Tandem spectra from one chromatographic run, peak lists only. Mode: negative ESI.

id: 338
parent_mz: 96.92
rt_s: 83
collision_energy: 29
peakList:
  96.73: 100
  52.73: 2

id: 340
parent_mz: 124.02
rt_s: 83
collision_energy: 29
peakList:
  123.91: 44
  105.69: 2
  104.79: 17
  103.78: 7
  93.00: 2
  91.89: 3
  80.54: 2
  79.57: 93
  61.74: 100
  61.12: 3
  59.78: 2

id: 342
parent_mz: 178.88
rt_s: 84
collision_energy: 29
peakList:
  178.94: 2
  160.95: 86
  158.95: 5
  148.89: 7
  146.93: 1
  142.97: 45
  140.85: 4
  134.71: 100
  132.83: 34
  130.96: 7
  130.23: 4
  124.78: 3
  118.71: 23
  116.77: 3
  112.87: 9
  106.62: 5
  100.83: 5
  88.85: 21
  88.25: 3
  86.86: 7
  70.72: 2

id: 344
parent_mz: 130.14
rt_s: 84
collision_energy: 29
peakList:
  129.86: 100
  128.94: 8

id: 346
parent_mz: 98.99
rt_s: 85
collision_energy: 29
peakList:
  98.82: 100
  54.78: 4

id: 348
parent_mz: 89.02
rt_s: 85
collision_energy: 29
peakList:
  88.71: 100
  87.90: 19

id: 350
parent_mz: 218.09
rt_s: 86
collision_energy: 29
peakList:
  145.82: 6
  87.86: 100

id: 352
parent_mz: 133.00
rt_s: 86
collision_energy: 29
peakList:
  132.81: 100
  114.88: 1
  113.90: 1
  100.12: 1

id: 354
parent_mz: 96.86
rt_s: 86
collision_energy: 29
peakList:
  96.73: 100
  52.73: 2

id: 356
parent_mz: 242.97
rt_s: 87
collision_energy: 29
peakList:
  200.05: 3
  171.94: 2
  170.81: 100
  164.01: 2
  162.96: 94
  110.96: 1
  96.82: 7

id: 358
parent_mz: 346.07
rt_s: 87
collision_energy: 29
peakList:
  211.92: 4
  210.89: 100

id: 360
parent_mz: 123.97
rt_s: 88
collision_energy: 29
peakList:
  123.72: 20
  105.70: 3
  104.73: 8
  103.86: 3
  103.18: 1
  92.84: 1
  91.83: 2
  79.57: 79
  78.85: 7
  61.70: 100
  59.85: 2

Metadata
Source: Nicotiana tabacum
Preparation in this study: Lyophilized leaf (6 mg) extracted in methanol with recovery standards on a MicroLab STAR system; split for LC and GC. LC-MS on Thermo LTQ in positive and negative ion modes.
Material: leaf
Method: LC-MS negative ion mode, Thermo LTQ
Strain: White Burley
Title: M-CMV infected Nicotiana tabacum
